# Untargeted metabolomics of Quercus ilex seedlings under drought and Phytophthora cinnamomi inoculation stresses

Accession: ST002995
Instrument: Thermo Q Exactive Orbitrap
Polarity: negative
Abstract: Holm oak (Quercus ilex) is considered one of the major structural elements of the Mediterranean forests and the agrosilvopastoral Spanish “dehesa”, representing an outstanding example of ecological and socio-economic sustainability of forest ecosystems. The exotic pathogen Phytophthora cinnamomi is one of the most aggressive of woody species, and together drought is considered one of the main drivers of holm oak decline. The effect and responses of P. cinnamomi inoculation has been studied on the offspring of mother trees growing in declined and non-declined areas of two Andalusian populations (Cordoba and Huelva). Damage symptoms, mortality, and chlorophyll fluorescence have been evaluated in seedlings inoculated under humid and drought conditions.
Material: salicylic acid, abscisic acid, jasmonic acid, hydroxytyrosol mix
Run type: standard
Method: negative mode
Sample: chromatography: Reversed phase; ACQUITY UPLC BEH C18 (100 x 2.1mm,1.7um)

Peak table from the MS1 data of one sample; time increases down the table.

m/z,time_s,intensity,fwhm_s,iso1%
112.9780,2,4.2e5,7,-
420.8406,2,1.2e5,22,-
112.9588,2,1.1e5,20,-
113.0112,2,9.7e4,5,-
75.0086,3,6.1e5,6,-
261.8508,3,3.4e5,23,-
227.9127,3,1.7e5,22,-
113.5561,4,1.0e6,6,-
112.4186,4,9.7e5,11,-
139.0035,4,3.1e5,38,-
165.0555,4,2.0e5,39,-
104.9538,4,1.5e5,21,-
267.8166,4,8.5e4,22,-
118.9266,5,5.3e5,6,-
98.9558,5,1.9e5,22,-
256.8736,5,1.7e5,22,-
134.9433,5,1.2e5,20,-
188.8876,5,1.0e5,10,-
187.8886,5,9.6e4,13,-
89.0243,5,8.7e5,7,-
87.0087,5,5.6e5,14,-
352.8530,5,3.9e5,25,-
275.9183,5,3.7e5,29,-
358.8191,5,3.2e5,23,-
341.8506,5,2.2e5,22,-
237.9302,5,1.7e5,32,-
113.0243,6,7.2e5,11,-
98.9737,6,6.9e5,17,-
315.8449,6,6.5e5,22,-
174.9468,6,3.5e5,22,-
112.9456,6,3.2e5,14,-
465.7938,6,2.3e5,22,-
96.5187,6,2.3e5,12,-
165.0191,6,1.5e5,37,-
210.9162,6,1.1e5,21,-
181.0506,6,1.0e5,21,-
75.0087,7,6.0e5,4,-
97.4228,7,2.5e5,9,-
243.8961,7,1.5e5,21,-
103.0399,7,1.3e5,23,-
112.9700,7,1.3e5,8,-
135.0298,7,1.0e5,25,-
188.9075,7,1.0e5,21,-
112.4195,8,1.0e6,11,-
91.4608,8,1.1e5,7,-
113.5565,9,9.5e5,7,-
205.9359,9,3.8e5,26,-
236.9296,9,3.3e5,26,-
200.9331,9,2.1e5,24,-
242.8927,9,1.5e5,21,-
112.9959,9,1.4e5,11,-
97.4235,10,2.1e5,4,-
356.8309,10,1.4e5,11,-
193.0602,10,9.5e4,22,-
113.0113,10,1.3e5,16,-
199.8991,11,9.4e4,16,-
196.9408,12,3.3e5,22,-
345.8344,12,3.1e5,22,-
443.8119,12,3.1e5,22,-
203.9060,12,1.5e5,21,-
456.8465,12,1.4e5,20,-
115.0398,12,1.1e5,27,-
187.0975,12,1.1e5,23,-
127.0148,12,1.1e5,19,-
89.0243,13,9.2e5,7,-
336.8870,13,7.3e5,22,-
367.8163,13,2.1e5,22,-
113.0126,13,8.8e4,10,-
189.0769,13,8.5e4,16,-
112.9469,14,2.2e5,7,-
161.9356,14,1.2e5,21,-
154.9281,15,8.9e5,22,-
75.0087,15,5.9e5,4,-
239.8966,15,4.3e5,23,-
208.9307,15,9.4e4,11,-
194.9004,15,9.4e4,17,-
316.9065,15,8.7e4,11,-
118.9266,16,5.5e5,5,-
241.8820,16,2.2e5,24,-
233.8601,16,1.2e5,21,-
132.9001,16,1.2e5,21,-
322.9137,16,1.1e5,20,-
173.0819,16,8.2e4,10,-
231.8631,17,2.8e5,22,-
154.0227,17,2.0e5,34,-
197.8951,17,1.9e5,22,-
111.9977,17,1.1e5,19,-
116.9323,18,1.3e5,11,-
383.8324,19,1.7e5,22,-
315.8637,19,1.2e5,21,-
188.8876,19,8.4e4,7,-
75.0087,19,6.4e5,14,-
113.0250,19,5.8e5,5,-
133.0140,19,4.4e5,26,-
156.9250,19,3.6e5,21,-
183.0297,19,3.4e5,245,-
426.8066,19,1.2e5,22,-
177.0556,19,1.2e5,39,-
230.0286,19,8.5e4,12,-
96.9730,20,4.9e5,11,-
96.9738,20,2.1e5,4,-
113.1535,20,1.3e5,9,-
215.9935,20,1.2e5,22,-
251.0772,20,8.3e4,20,-
198.8947,21,7.0e5,22,-
193.0504,21,9.8e4,22,-
237.8975,22,1.0e6,4,-
233.9305,22,5.9e5,26,-
187.9417,22,2.8e5,5,-
362.8755,22,2.6e5,4,-
299.9188,22,2.3e5,5,-
294.8711,22,2.3e5,5,-
189.9314,22,2.1e5,4,-
335.8743,22,1.8e5,2,-
309.9007,22,1.3e5,5,-
199.9400,22,1.0e5,21,-
308.9264,23,1.2e6,2,-
264.9100,23,1.1e6,2,-
310.9154,23,9.8e5,2,-
329.8659,23,8.7e5,3,-
258.9440,23,8.1e5,3,-
282.9206,23,7.9e5,2,-
156.9487,23,6.1e5,3,-
360.8983,23,5.2e5,2,-
330.9082,23,5.0e5,7,-
332.8967,23,4.9e5,2,-
267.9105,23,4.0e5,3,-
252.9310,23,3.6e5,2,-
218.9043,23,2.8e5,2,-
284.8687,23,2.2e5,7,-
132.9234,23,2.0e5,6,-
262.9211,23,1.1e6,3,-
323.9000,23,1.0e6,3,-
218.9701,23,1.0e6,3,-
295.9051,23,1.0e6,3,-
222.9846,23,8.9e5,3,-
173.9260,23,6.2e5,6,-
134.9879,23,5.1e5,3,-
241.9134,23,5.1e5,3,-
129.9363,23,3.8e5,3,-
168.9489,23,3.4e5,3,-
296.9473,23,3.0e5,6,-
362.8879,23,1.9e5,3,-
227.8942,23,1.8e5,3,-
106.9931,23,1.7e5,3,-
310.8802,24,1.1e6,4,-
226.9660,24,1.1e6,4,-
164.9271,24,1.0e6,3,-
365.8855,24,9.6e5,4,-
278.8980,24,9.1e5,3,-
130.9835,24,9.0e5,2,-
258.9156,24,6.4e5,5,-
164.9444,24,6.3e5,2,-
371.8496,24,6.2e5,4,-
102.9487,24,5.4e5,2,-
307.8558,24,4.8e5,2,-
180.8995,24,4.5e5,2,-
225.8971,24,4.3e5,25,-
372.9018,24,4.1e5,2,-
232.9315,24,4.0e5,7,-
188.9330,24,3.3e5,2,-
152.9045,24,2.5e5,4,-
388.8755,24,1.9e5,4,-
123.9464,24,1.3e5,6,-
340.8859,25,1.0e6,3,-
197.9632,25,6.9e5,6,-
316.8967,25,5.2e5,4,-
210.8839,25,4.3e5,4,-
232.9247,25,4.0e5,6,-
112.4181,25,3.7e5,4,-
132.8678,25,3.2e5,6,-
264.8817,25,3.0e5,10,-
201.9324,25,1.7e5,8,-
378.9181,26,9.6e5,2,-
310.9307,26,8.8e5,4,-
303.9133,26,5.6e5,29,-
382.9398,26,4.3e5,6,-
433.8745,26,4.2e5,3,-
294.9536,26,3.7e5,4,-
326.9030,26,3.3e5,4,-
406.8751,27,1.3e6,3,-
102.9567,27,1.1e6,3,-
270.8993,27,9.8e5,6,-
196.9467,27,7.0e5,3,-
186.9388,27,6.0e5,4,-
306.9188,27,4.9e5,4,-
84.9907,27,4.0e5,3,-
334.9109,27,2.6e5,5,-
91.4604,27,2.3e5,6,-
308.9162,27,1.4e5,6,-
352.9031,28,1.1e6,4,-
154.9736,28,8.2e5,4,-
374.8851,28,7.8e5,2,-
184.9158,28,5.9e5,4,-
104.9538,28,3.8e5,5,-
129.9758,28,2.8e5,6,-
146.9463,28,2.6e5,5,-
166.9612,28,2.4e5,4,-
287.0383,28,2.1e5,8,-
275.0384,28,1.8e5,11,-
170.9447,28,1.5e5,6,-
194.9057,28,1.1e6,2,-
306.9373,28,1.1e6,5,-
248.9186,28,7.1e5,7,-
218.9632,28,6.9e5,6,-
113.5552,28,6.7e5,3,-
403.8783,28,4.1e5,2,-
353.8958,28,4.1e5,9,-
310.9020,28,3.4e5,6,-
222.9155,28,2.1e5,9,-
154.9468,28,1.8e5,13,-
272.9672,29,5.9e5,2,-
153.8685,29,5.7e5,2,-
289.8856,29,5.3e5,3,-
257.9136,29,4.0e5,7,-
181.0717,29,3.5e5,5,-
305.0487,29,3.3e5,3,-
275.8794,29,2.3e5,2,-
252.9803,29,2.3e5,3,-
245.8687,29,1.9e5,4,-
163.0037,29,1.8e5,38,-
237.9074,29,1.8e5,4,-
215.0328,29,1.0e5,11,-
222.9846,30,1.2e6,4,-
136.8915,30,9.5e5,7,-
99.9256,30,4.3e5,8,-
228.9506,30,4.2e5,3,-
132.9234,30,3.2e5,4,-
135.8945,30,3.1e5,4,-
179.0349,30,2.8e5,40,-
98.9390,30,2.4e5,7,-
244.9602,30,2.2e5,7,-
301.9197,30,2.2e5,7,-
256.9457,30,2.1e5,3,-
99.0088,30,2.1e5,14,-
220.9429,30,1.9e5,5,-
181.9471,30,1.7e5,8,-
205.9426,30,1.5e5,3,-
283.9120,30,1.5e5,4,-
223.9430,30,1.5e5,3,-
281.8456,30,1.3e5,8,-
127.0149,30,9.1e4,11,-
101.9337,31,9.3e5,6,-
110.9758,31,7.0e5,4,-
112.4185,31,6.8e5,4,-
251.9380,31,5.3e5,3,-
145.9235,31,4.2e5,5,-
218.0135,31,3.6e5,3,-
387.1142,31,2.9e5,4,-
204.9362,31,2.4e5,3,-
273.8639,31,2.0e5,4,-
105.0192,31,2.0e5,5,-
287.9061,31,1.9e5,4,-
128.9284,31,1.7e5,4,-
240.9022,31,1.4e5,4,-
356.8307,31,1.3e5,4,-
113.9851,31,1.3e5,10,-
142.9288,31,1.1e5,11,-
129.0558,31,8.5e4,9,-
221.9467,32,1.1e6,5,-
133.0141,32,6.0e5,7,-
352.8532,32,3.9e5,4,-
115.0034,32,1.8e5,6,-
159.0298,32,1.8e5,39,-
131.0711,32,1.1e5,11,-
114.9515,32,1.1e5,11,-
103.0037,32,1.0e5,5,-
184.9936,32,3.6e5,6,-
163.0611,32,2.5e5,40,-
145.0505,32,1.7e5,10,-
103.0399,32,9.1e4,13,-
188.9074,32,9.0e4,6,-
130.9441,33,6.2e5,6,-
224.9983,33,2.1e5,3,-
102.9335,33,1.4e5,11,-
115.0398,33,9.6e4,8,-
164.9270,33,9.2e4,11,-
154.9048,34,4.1e5,20,-
238.9125,34,3.4e5,11,-
156.9251,34,3.0e5,6,-
200.8902,34,2.5e5,119,-
156.9002,34,2.0e5,10,-
274.8870,34,1.6e5,5,-
215.9936,34,1.2e5,7,-
306.8975,34,1.1e5,6,-
268.8775,34,8.7e4,11,-
252.9039,34,8.4e4,3,-
188.8659,34,8.3e4,3,-
164.8953,34,8.2e4,7,-
336.8870,35,1.0e6,7,-
236.8872,35,7.1e5,6,-
198.8947,35,6.7e5,12,-
434.8641,35,4.1e5,10,-
277.0328,35,3.5e5,9,-
296.8714,35,3.5e5,8,-
132.9462,35,2.9e5,11,-
118.9325,35,2.8e5,13,-
360.8976,35,1.9e5,7,-
208.9168,35,1.6e5,7,-
218.9324,35,1.4e5,7,-
414.8304,35,1.4e5,5,-
354.8506,35,1.4e5,9,-
318.8532,35,1.2e5,8,-
304.8746,35,1.2e5,7,-
414.8584,35,1.2e5,7,-
110.9851,35,1.1e5,8,-
210.9163,35,1.0e5,9,-
436.8400,35,9.5e4,4,-
310.9153,35,8.8e4,8,-
356.8463,35,8.7e4,5,-
316.9084,35,8.3e4,7,-
398.8576,35,8.1e4,5,-
118.9266,36,7.9e5,9,-
412.8821,36,7.2e5,6,-
316.8533,36,5.5e5,7,-
197.8950,36,4.7e5,6,-
278.8986,36,3.1e5,9,-
98.9558,36,2.9e5,25,-
266.8821,36,2.5e5,19,-
284.8685,36,2.2e5,7,-
178.8841,36,1.9e5,6,-
348.8428,36,1.9e5,5,-
158.9253,36,1.7e5,8,-
289.0328,36,1.7e5,8,-
330.8699,36,1.6e5,7,-
334.8509,36,1.5e5,11,-
412.8694,36,1.5e5,8,-
250.8661,36,1.5e5,5,-
456.8469,36,1.4e5,6,-
336.8774,36,1.4e5,5,-
510.8587,36,1.2e5,4,-
298.8670,36,1.2e5,7,-
134.9434,36,1.2e5,6,-
217.8539,36,1.2e5,5,-
296.8197,36,1.1e5,4,-
253.0928,36,1.1e5,15,-
346.8426,36,1.0e5,6,-
377.1815,36,1.0e5,11,-
189.0405,36,9.2e4,12,-
330.8791,36,8.9e4,6,-
376.8323,36,8.8e4,6,-
189.9314,36,8.6e4,8,-
251.0770,36,8.4e4,6,-
271.0224,36,8.2e4,7,-
231.8845,36,8.2e4,7,-
98.9737,37,8.1e5,16,-
465.7939,37,3.4e5,9,-
441.8229,37,3.2e5,8,-
256.8737,37,2.5e5,16,-
232.9021,37,2.5e5,12,-
463.8047,37,2.4e5,6,-
391.8407,37,2.4e5,6,-
97.4238,37,2.1e5,8,-
294.8710,37,1.9e5,8,-
227.9128,37,1.7e5,5,-
203.9060,37,1.6e5,8,-
532.8410,37,1.3e5,7,-
291.8660,37,1.1e5,11,-
334.8917,37,1.0e5,6,-
230.9490,37,1.0e5,8,-
254.8844,37,9.9e4,6,-
237.8874,37,8.8e4,6,-
158.8930,37,8.4e4,8,-
345.8345,37,5.1e5,7,-
163.0248,37,2.2e5,39,-
247.8486,37,1.6e5,8,-
278.8551,37,1.3e5,7,-
541.7882,37,1.3e5,5,-
487.7758,37,9.3e4,7,-
311.8333,37,8.7e4,11,-
118.9265,38,4.9e5,11,-
443.8119,38,3.9e5,10,-
413.8219,38,1.7e5,6,-
143.9353,38,1.5e5,3,-
289.8788,38,1.4e5,4,-
206.8992,38,1.3e5,7,-
296.8462,38,1.2e5,3,-
295.8116,38,9.9e4,6,-
307.8835,38,8.4e4,8,-
293.8635,39,1.2e6,22,-
213.8970,39,6.6e5,22,-
239.8965,39,5.0e5,23,-
179.9361,39,4.6e5,161,-
343.8457,39,3.8e5,6,-
389.8512,39,3.7e5,139,-
231.8631,39,3.1e5,22,-
367.8164,39,2.4e5,6,-
365.8277,39,1.7e5,6,-
202.9070,39,1.6e5,10,-
363.8452,39,1.3e5,7,-
156.8947,39,1.2e5,11,-
208.9309,39,1.2e5,4,-
205.9019,39,1.2e5,10,-
209.9352,39,1.2e5,4,-
267.8165,39,1.1e5,6,-
161.9256,39,1.1e5,8,-
161.8939,39,9.6e4,6,-
311.8512,39,8.7e4,8,-
352.8531,40,5.4e5,20,-
205.9358,40,5.1e5,21,-
